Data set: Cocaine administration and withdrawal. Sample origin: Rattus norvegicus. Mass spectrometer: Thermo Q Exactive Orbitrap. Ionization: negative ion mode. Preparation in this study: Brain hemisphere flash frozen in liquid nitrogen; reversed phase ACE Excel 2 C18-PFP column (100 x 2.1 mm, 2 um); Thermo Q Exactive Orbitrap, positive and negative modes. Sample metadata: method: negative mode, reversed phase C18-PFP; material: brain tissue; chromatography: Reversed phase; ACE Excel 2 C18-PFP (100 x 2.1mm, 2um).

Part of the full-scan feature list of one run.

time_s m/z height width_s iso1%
158 271.2 2.4e4 3 17
158 214.1 9.4e3 3 -
158 858.6 9.4e3 3 -
158 500.2 5.9e3 3 -
158 194.2 2.2e4 2 15
158 610.2 1.3e4 4 -
158 803.8 1.2e4 4 49
158 774.6 9.4e3 4 -
158 628.2 5.8e3 5 -
159 288.2 3.5e4 2 14
159 424.1 2.9e4 5 25
159 411.2 1.1e4 2 29
159 502.9 9.4e3 2 -
159 664.5 8.4e3 1 -
159 610.0 7.2e3 5 -
159 334.1 5.9e3 5 -
159 826.1 5.5e3 2 78
159 503.8 7.6e3 2 48
159 444.1 6.6e3 7 -
159 378.1 6.1e3 7 -
159 797.5 6.0e3 2 -
160 123.1 6.4e3 2 -
160 254.1 6.3e3 3 -
161 342.2 8.6e3 2 -
161 861.6 8.3e3 4 -
161 761.6 5.5e3 6 -
161 241.2 7.5e3 2 -
162 338.2 6.1e3 10 -
162 473.0 1.2e4 2 -
162 947.1 8.9e3 2 -
162 562.2 7.9e3 2 33
162 574.1 7.0e3 2 48
162 923.3 5.5e3 5 -
162 271.2 2.7e4 2 14
162 951.1 1.1e4 2 79
163 916.5 1.6e4 2 32
163 286.2 9.0e3 5 -
163 373.2 5.5e3 2 -
163 222.6 1.5e4 2 -
163 471.4 9.9e3 2 36
163 571.4 7.8e3 3 33
163 918.0 6.7e3 3 34
163 522.2 6.7e3 3 -
163 468.2 6.5e3 2 -
163 869.1 6.0e3 3 70
164 846.2 9.0e3 2 -
164 439.2 5.6e3 4 -
164 837.1 2.2e4 2 47
164 436.1 1.8e4 3 33
164 402.2 1.3e4 5 32
164 355.2 1.1e4 2 24
164 839.1 1.0e4 2 -
164 825.3 8.7e3 4 -
164 859.1 7.7e3 3 80
164 417.3 7.6e3 2 -
164 440.0 7.2e3 5 45
164 512.0 6.6e3 2 -
164 829.9 6.5e3 4 40
164 460.2 5.5e3 6 -
164 379.2 5.4e3 6 -
165 326.2 6.1e3 2 -
165 655.9 5.5e3 3 -
165 851.2 5.5e3 3 62
165 861.2 5.4e3 2 -
165 780.6 3.1e4 3 26
165 304.1 1.1e4 2 -
165 655.3 8.1e3 2 -
165 588.0 6.6e3 3 -
166 242.2 1.7e4 2 16
166 712.2 1.3e4 3 31
166 378.2 1.2e4 3 -
166 520.2 1.2e4 3 41
166 467.3 8.0e3 2 -
166 823.2 2.6e4 2 67
166 845.3 1.2e4 4 -
166 380.2 1.1e4 2 -
166 793.2 1.1e4 3 -
166 207.1 7.0e3 4 -
166 922.9 5.8e3 4 50
167 230.2 2.0e4 2 -
167 498.0 9.5e3 2 32
167 631.3 9.4e3 4 45
167 847.3 6.4e3 2 -
167 192.2 5.4e3 2 -
167 462.2 5.4e3 5 -
167 425.3 1.2e4 2 24
167 969.0 1.1e4 3 78
167 372.2 8.3e3 2 -
167 822.4 7.5e3 2 -
167 908.0 6.9e3 3 38
168 305.1 1.6e4 2 19
168 389.2 9.1e3 3 31
168 323.3 8.5e3 2 30
168 370.2 8.2e3 2 -
168 377.3 7.7e3 4 -
168 976.0 5.5e3 4 -
169 862.2 6.5e3 6 -
169 410.3 2.1e4 2 27
169 413.3 1.0e4 2 -
169 736.2 9.6e3 3 51
